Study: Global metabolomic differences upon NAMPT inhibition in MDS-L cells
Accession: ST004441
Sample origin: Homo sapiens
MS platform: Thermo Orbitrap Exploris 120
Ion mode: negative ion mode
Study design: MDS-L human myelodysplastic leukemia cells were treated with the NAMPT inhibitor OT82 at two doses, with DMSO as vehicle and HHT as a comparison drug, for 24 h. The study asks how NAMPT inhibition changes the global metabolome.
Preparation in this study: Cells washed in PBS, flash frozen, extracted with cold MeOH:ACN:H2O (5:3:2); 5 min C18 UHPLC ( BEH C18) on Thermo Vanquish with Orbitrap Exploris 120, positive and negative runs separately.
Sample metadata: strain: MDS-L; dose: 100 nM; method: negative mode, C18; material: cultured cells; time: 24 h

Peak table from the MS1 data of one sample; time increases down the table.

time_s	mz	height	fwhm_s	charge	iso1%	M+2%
48	879.045	3.5e5	5	-	-	-
48	457.018	2.8e5	6	-	-	-
48	794.966	1.9e5	4	-	-	-
48	649.030	1.8e5	3	-	-	-
48	715.958	1.7e5	6	-	-	-
48	717.017	1.1e5	3	-	-	-
48	374.969	2.9e5	7	-	-	-
48	561.981	2.6e5	4	-	-	-
48	75.009	2.5e5	4	-	-	-
48	760.973	2.3e5	3	-	-	-
48	777.967	2.2e5	4	-	-	-
48	562.936	2.1e5	6	-	-	-
48	562.994	1.9e5	5	-	-	-
48	586.955	1.7e5	6	-	-	-
48	673.028	1.7e5	3	-	-	-
48	843.015	1.6e5	3	-	-	-
48	956.976	1.5e5	5	-	-	-
48	599.962	1.5e5	4	-	-	-
48	385.008	1.4e5	2	-	-	-
48	606.998	1.3e5	4	-	-	-
48	113.989	1.3e5	2	-	-	-
48	797.936	1.2e5	2	-	-	-
48	568.965	1.1e5	5	-	-	-
48	895.018	1.1e5	4	-	-	-
48	672.971	3.9e5	5	-	-	-
48	524.996	3.3e5	5	-	-	-
48	802.014	2.7e5	3	-	-	-
48	620.967	2.6e5	4	2	56	-
48	970.993	2.6e5	4	-	-	-
48	937.000	2.3e5	4	-	-	-
48	697.957	2.2e5	3	-	-	-
48	740.979	2.1e5	3	-	-	-
48	791.982	2.1e5	3	-	-	-
48	803.961	2.1e5	3	-	-	-
48	698.500	2.0e5	2	-	-	-
48	598.955	2.0e5	5	-	-	-
48	647.955	1.9e5	3	-	-	-
48	628.983	1.8e5	4	-	-	-
48	142.996	1.7e5	5	-	-	-
48	185.043	1.7e5	6	-	-	-
48	553.012	1.7e5	4	-	-	-
48	859.970	1.7e5	4	-	-	-
48	635.974	1.6e5	2	-	-	-
48	633.956	1.6e5	4	-	-	-
48	780.981	1.6e5	3	-	-	-
48	404.998	1.5e5	5	-	-	-
48	100.934	1.5e5	4	-	-	-
48	683.941	1.4e5	3	-	-	-
48	731.033	1.4e5	2	-	-	-
48	644.939	1.4e5	6	-	-	-
48	725.486	1.4e5	1	-	-	-
48	885.963	1.1e5	2	-	-	-
48	944.986	1.0e5	3	-	-	-
48	695.963	3.8e5	4	-	-	-
48	683.982	3.8e5	4	2	46	-
48	198.075	3.5e5	2	-	-	-
48	538.975	3.5e5	6	-	-	-
48	837.956	2.7e5	3	-	-	-
48	691.492	2.5e5	3	-	-	-
48	567.986	2.5e5	4	-	-	-
48	637.967	2.2e5	2	-	-	-
48	966.960	2.2e5	3	-	-	-
48	705.985	2.1e5	3	-	-	-
48	846.978	2.0e5	4	-	-	-
48	671.961	2.0e5	3	-	-	-
48	809.022	1.9e5	2	-	-	-
48	873.985	1.9e5	3	-	-	-
48	703.950	1.8e5	3	-	-	-
48	720.950	1.6e5	5	-	-	-
48	458.100	1.6e5	2	-	-	-
48	948.981	1.6e5	2	-	-	-
48	722.967	1.6e5	4	-	-	-
48	494.970	1.6e5	2	-	-	-
48	884.017	1.5e5	3	-	-	-
48	813.954	1.5e5	3	-	-	-
48	724.943	1.4e5	5	-	-	-
48	731.951	1.4e5	3	-	-	-
48	780.949	1.3e5	4	-	-	-
48	868.926	1.0e5	2	-	-	-
48	919.959	9.7e4	3	-	-	-
49	668.977	3.9e5	3	1	34	-
49	709.978	3.9e5	3	-	-	-
49	464.959	3.4e5	7	-	-	-
49	710.969	3.3e5	5	-	-	-
49	769.010	3.3e5	5	-	-	-
49	778.992	3.2e5	5	-	-	-
49	784.973	3.1e5	2	-	-	-
49	613.960	3.1e5	4	-	-	-
49	761.013	3.0e5	3	-	-	-
49	736.965	3.0e5	4	-	-	-
49	874.973	2.9e5	5	-	-	-
49	792.971	2.8e5	5	-	-	-
49	818.968	2.8e5	2	-	-	-
49	780.000	2.7e5	4	2	63	-
49	740.958	2.7e5	5	-	-	-
49	657.976	2.6e5	2	-	-	-
49	847.988	2.5e5	2	-	-	-
49	789.947	2.5e5	3	-	-	-
49	898.935	2.5e5	2	-	-	-
49	860.995	2.4e5	3	1	74	82
49	754.005	2.2e5	2	-	-	-
49	895.998	2.1e5	3	-	-	-
49	732.971	2.0e5	4	-	-	-
49	832.984	2.0e5	3	-	-	-
49	768.021	2.0e5	3	-	-	-
49	616.974	2.0e5	4	-	-	-
49	866.978	1.8e5	4	-	-	-
49	785.954	1.8e5	4	-	-	-
49	691.969	1.7e5	3	-	-	-
49	594.990	1.7e5	4	-	-	-
49	587.476	1.6e5	4	2	103	-
49	676.963	1.6e5	4	-	-	-
49	770.958	1.6e5	2	-	-	-
49	929.992	1.4e5	4	-	-	-
49	822.983	1.3e5	3	-	-	-
49	877.009	1.3e5	3	-	-	-
49	722.941	1.3e5	4	-	-	-
49	795.508	1.1e5	2	-	-	-
49	744.952	1.0e5	2	-	-	-
49	614.950	9.6e4	2	-	-	-
49	727.940	9.4e4	2	-	-	-
49	813.995	3.8e5	2	-	-	-
49	615.995	3.5e5	4	2	45	-
49	836.976	3.1e5	4	-	-	-
49	750.980	2.8e5	3	-	-	-
49	825.976	2.7e5	3	-	-	-
49	884.957	2.5e5	2	-	-	-
49	681.965	2.4e5	3	2	52	-
49	813.015	2.4e5	5	-	-	-
49	854.998	2.2e5	6	-	-	-
49	673.951	2.1e5	4	-	-	-
49	802.953	2.0e5	4	-	-	-
49	746.986	2.0e5	4	-	-	-
49	657.498	1.9e5	4	-	-	-
49	900.971	1.7e5	2	-	-	-
49	918.011	1.7e5	2	-	-	-
49	721.959	1.7e5	2	-	-	-
49	596.966	1.6e5	4	-	-	-
49	121.030	1.5e5	10	-	-	-
49	763.942	1.5e5	4	-	-	-
49	688.955	1.4e5	4	-	-	-
49	808.943	1.4e5	4	-	-	-
49	739.501	1.3e5	3	-	-	-
49	890.945	1.1e5	4	-	-	-
49	729.975	1.0e5	3	-	-	-
49	664.983	2.9e5	4	-	-	-
49	764.976	2.8e5	5	-	-	-
49	765.985	2.6e5	3	-	-	-
49	650.968	2.6e5	5	-	-	-
49	510.025	2.3e5	5	-	-	-
49	739.979	2.1e5	4	-	-	-
49	833.963	2.1e5	3	-	-	-
49	609.489	2.0e5	4	-	-	-
49	647.972	2.0e5	3	-	-	-
49	870.940	1.9e5	4	-	-	-
49	871.950	1.7e5	5	-	-	-
49	533.991	1.6e5	4	-	-	-
49	788.937	1.6e5	2	-	-	-
49	799.000	1.5e5	5	-	-	-
49	867.956	1.5e5	2	-	-	-
49	707.944	1.5e5	3	-	-	-
49	860.939	1.5e5	2	-	-	-
49	787.990	1.3e5	3	-	-	-
49	621.947	1.2e5	1	-	-	-
49	669.479	1.1e5	3	2	119	-
50	682.974	3.4e5	5	-	-	-
50	116.929	3.3e5	7	-	-	-
50	654.962	3.1e5	4	-	-	-
50	828.992	2.3e5	3	-	-	-
50	755.953	2.2e5	5	1	46	-
50	621.976	2.0e5	2	-	-	-
50	751.960	1.9e5	4	-	-	-
50	720.011	1.6e5	4	-	-	-
50	713.003	1.3e5	3	-	-	-
50	942.941	1.2e5	3	-	-	-
50	749.949	1.2e5	4	-	-	-
50	579.966	3.5e5	4	-	-	-
50	658.000	3.0e5	6	-	-	-
50	725.987	2.2e5	4	-	-	-
50	640.964	2.0e5	4	-	-	-
50	703.473	2.0e5	3	-	-	-
50	851.011	2.0e5	5	-	-	-
50	623.982	1.8e5	3	-	-	-
50	582.980	1.8e5	4	-	-	-
50	772.952	1.7e5	5	-	-	-
50	904.964	1.6e5	5	-	-	-
50	479.978	1.6e5	5	-	-	-
50	674.929	1.3e5	4	-	-	-
50	826.956	1.2e5	2	-	-	-
50	100.010	1.2e5	4	-	-	-
50	754.974	3.1e5	6	-	-	-
50	586.974	2.9e5	4	-	-	-
50	918.979	2.1e5	4	-	-	-
50	822.961	2.1e5	5	-	-	-
50	669.957	1.9e5	4	-	-	-
50	545.973	1.7e5	2	-	-	-
50	928.925	1.4e5	3	-	-	-
50	620.979	2.5e5	6	-	-	-
50	404.003	2.2e5	6	-	-	-
50	662.949	2.1e5	2	-	-	-
50	744.475	1.6e5	4	-	-	-
50	821.983	1.3e5	4	-	-	-
50	717.999	1.3e5	4	-	-	-
50	723.946	1.2e5	2	-	-	-
50	538.964	1.1e5	2	-	-	-
50	397.975	1.0e5	4	-	-	-
50	500.977	1.0e5	2	-	-	-
50	689.953	6.3e4	2	-	-	-
51	737.467	1.2e5	2	-	-	-
51	113.989	9.5e4	2	-	-	-
51	508.965	3.4e5	5	-	-	-
51	658.955	3.1e5	5	-	-	-
51	572.959	2.2e5	5	-	-	-
51	510.980	2.1e5	6	-	-	-
51	726.942	1.3e5	2	-	-	-
51	238.994	1.2e5	5	-	-	-
51	764.919	1.2e5	4	-	-	-
51	638.947	1.2e5	5	-	-	-
51	264.971	9.3e4	3	-	-	-
51	812.932	9.1e4	2	-	-	-
51	642.940	9.0e4	1	-	-	-
51	658.975	8.6e4	3	-	-	-
51	531.957	7.0e4	2	-	-	-
51	428.977	2.6e5	6	-	-	-
51	142.975	2.5e5	5	-	-	-
51	548.957	1.7e5	5	-	-	-
51	668.958	1.4e5	5	-	-	-
51	698.948	1.2e5	1	-	-	-
51	124.040	1.2e5	5	-	-	-
51	696.931	1.1e5	1	-	-	-
51	655.941	1.1e5	1	-	-	-
51	532.947	1.0e5	6	-	-	-
51	614.950	1.0e5	2	-	-	-
51	544.942	7.9e4	1	-	-	-
51	518.967	3.5e5	2	-	-	-
51	450.980	3.0e5	6	-	-	-
51	494.949	2.6e5	6	-	-	-
51	426.961	2.4e5	3	-	-	-
51	346.974	2.4e5	3	-	-	-
51	584.939	1.9e5	3	-	-	-
51	616.945	1.8e5	5	-	-	-
51	278.987	1.5e5	7	-	-	-
51	534.941	9.9e4	4	-	-	-
51	302.969	9.0e4	4	-	-	-
51	384.972	8.5e4	3	-	-	-
51	556.944	8.4e4	2	-	-	-
51	496.964	7.9e4	2	-	-	-
51	614.928	6.9e4	2	-	-	-
51	131.035	6.7e4	38	-	-	-
52	262.955	2.0e5	4	-	-	-
52	412.946	1.5e5	4	-	-	-
52	502.936	1.0e5	3	-	-	-
52	398.930	7.9e4	3	-	-	-
52	97.041	7.9e4	17	-	-	-
52	484.977	7.7e4	1	-	-	-
52	334.951	6.2e4	2	-	-	-
52	426.935	5.6e4	2	-	-	-
52	332.958	4.5e4	3	-	-	-
52	368.977	3.4e5	3	-	-	-
52	382.956	3.0e5	6	-	-	-
52	436.964	2.6e5	3	-	-	-
52	504.952	1.4e5	6	-	-	-
52	468.946	1.3e5	2	-	-	-
52	386.943	1.3e5	4	-	-	-
52	516.952	1.3e5	2	-	-	-
52	171.028	9.5e4	2	-	-	-
52	179.056	7.7e4	2	-	-	-
52	173.104	6.9e4	4	-	-	-
52	466.975	6.8e4	2	-	-	-
52	522.918	6.7e4	3	-	-	-
52	590.942	6.6e4	2	-	-	-
52	576.926	5.9e4	2	-	-	-
52	470.962	5.0e4	2	-	-	-
52	438.922	4.8e4	4	-	-	-
52	448.922	3.4e4	2	-	-	-
52	344.958	2.4e5	4	-	-	-
52	152.978	1.5e5	12	-	-	-
52	466.954	9.7e4	2	-	-	-
52	570.923	9.2e4	2	-	-	-
52	298.932	8.1e4	4	-	-	-
52	490.936	7.0e4	3	-	-	-
52	100.934	6.4e4	2	-	-	-
52	122.025	6.2e4	1	-	-	-
52	196.983	5.9e4	4	-	-	-
52	604.920	5.4e4	2	-	-	-
52	586.897	5.3e4	2	-	-	-
52	642.897	4.9e4	1	-	-	-
52	474.941	4.5e4	1	-	-	-
53	286.974	3.4e5	4	-	-	-
53	354.961	2.4e5	4	-	-	-
53	300.953	2.2e5	4	-	-	-
53	320.971	1.2e5	3	-	-	-
53	420.933	1.2e5	4	-	-	-
53	372.927	1.1e5	4	-	-	-
53	306.956	1.0e5	3	-	-	-
53	73.030	8.2e4	79	-	-	-
53	316.927	7.2e4	4	-	-	-
53	440.915	6.8e4	3	-	-	-
53	370.935	6.5e4	3	-	-	-
53	412.920	6.2e4	3	-	-	-
53	388.959	5.8e4	3	-	-	-
53	572.939	5.3e4	2	-	-	-
53	528.913	5.1e4	2	-	-	-
53	450.923	4.5e4	2	-	-	-
53	552.907	4.1e4	2	-	-	-
53	508.902	4.1e4	2	-	-	-
53	94.030	3.1e4	9	-	-	-
53	524.913	2.9e4	2	-	-	-
53	442.910	2.8e4	3	-	-	-
53	422.949	1.4e5	3	-	-	-
53	330.943	1.3e5	4	-	-	-
53	352.945	1.2e5	4	-	-	-
53	454.930	1.1e5	4	-	-	-
53	434.948	9.8e4	3	-	-	-
53	338.930	9.2e4	4	-	-	-
53	340.945	8.6e4	4	-	-	-
53	113.024	8.5e4	28	-	-	-
53	494.923	7.5e4	2	-	-	-
53	302.948	7.4e4	4	-	-	-
53	384.951	7.0e4	3	-	-	-
53	288.932	6.9e4	5	-	-	-
53	284.916	6.8e4	4	-	-	-
53	520.925	6.5e4	3	-	-	-
53	330.917	6.3e4	4	-	-	-
53	518.910	5.6e4	2	-	-	-
53	542.929	5.2e4	2	-	-	-
53	358.911	5.1e4	4	-	-	-
53	402.917	5.0e4	2	-	-	-
53	608.900	4.8e4	2	-	-	-
53	320.914	4.7e4	4	-	-	-
53	286.937	4.6e4	4	-	-	-
53	610.916	4.5e4	2	-	-	-
53	215.033	4.1e4	3	-	-	-
53	399.975	3.9e4	4	-	-	-
53	556.908	3.7e4	2	-	-	-
53	324.914	3.2e4	4	-	-	-
53	504.894	3.2e4	3	-	-	-
53	218.950	1.8e5	6	-	-	-
53	304.940	1.2e5	5	-	-	-
53	290.924	1.1e5	4	-	-	-
53	344.932	7.1e4	4	-	-	-
53	256.927	7.0e4	5	-	-	-
53	336.930	6.9e4	4	-	-	-
53	406.917	5.9e4	3	-	-	-
53	286.916	5.5e4	4	-	-	-
53	378.922	5.4e4	4	-	-	-
53	244.898	4.2e4	6	-	-	-
53	436.907	3.5e4	4	-	-	-
53	410.904	3.5e4	2	-	-	-
53	132.923	3.3e4	3	-	-	-
53	354.904	3.2e4	3	-	-	-
53	272.958	2.3e5	4	-	-	-
53	222.937	1.6e5	7	-	-	-
53	254.926	9.1e4	4	-	-	-
53	368.940	8.2e4	4	-	-	-
53	392.938	5.6e4	4	-	-	-
53	172.958	4.7e4	2	-	-	-
53	208.935	4.4e4	1	-	-	-
53	306.937	3.5e4	4	-	-	-
53	398.904	3.2e4	3	-	-	-
53	264.926	2.9e4	4	-	-	-
53	496.882	2.8e4	2	-	-	-
54	270.942	1.2e5	6	-	-	-
54	156.965	5.2e4	6	-	-	-
54	368.919	4.8e4	4	-	-	-
54	294.094	3.3e4	2	-	-	-
54	426.022	3.2e4	5	-	-	-
54	190.955	2.1e5	6	-	-	-
54	248.939	1.4e5	6	-	-	-
54	180.067	9.1e4	2	-	-	-
54	94.981	8.8e4	24	-	-	-
54	310.935	7.3e4	5	-	-	-
54	228.932	6.1e4	6	-	-	-
54	186.939	5.0e4	8	-	-	-
54	76.959	4.7e4	9	-	-	-
54	244.963	4.2e4	5	-	-	-
54	246.898	2.8e4	5	-	-	-
54	100.986	1.3e5	7	-	-	-
54	182.989	1.0e5	6	-	-	-
54	198.075	9.5e4	4	-	-	-
54	258.942	6.6e4	5	-	-	-
54	258.913	5.4e4	9	-	-	-
54	234.924	4.6e4	5	-	-	-
54	248.914	4.4e4	4	-	-	-
54	396.888	4.2e4	4	-	-	-
54	160.936	4.2e4	1	-	-	-
54	188.046	4.0e4	3	-	-	-
54	252.083	3.3e4	1	-	-	-
54	326.909	2.9e4	3	-	-	-
54	74.962	1.4e5	8	-	-	-
54	208.921	8.6e4	5	-	-	-
54	262.929	7.2e4	6	-	-	-
54	71.014	6.6e4	5	-	-	-
54	170.080	5.2e4	2	-	-	-
54	224.934	4.9e4	6	-	-	-
54	164.978	4.9e4	6	-	-	-
54	176.984	4.7e4	8	-	-	-
54	188.939	4.1e4	4	-	-	-
54	128.960	3.6e4	1	-	-	-
54	182.923	3.5e4	3	-	-	-
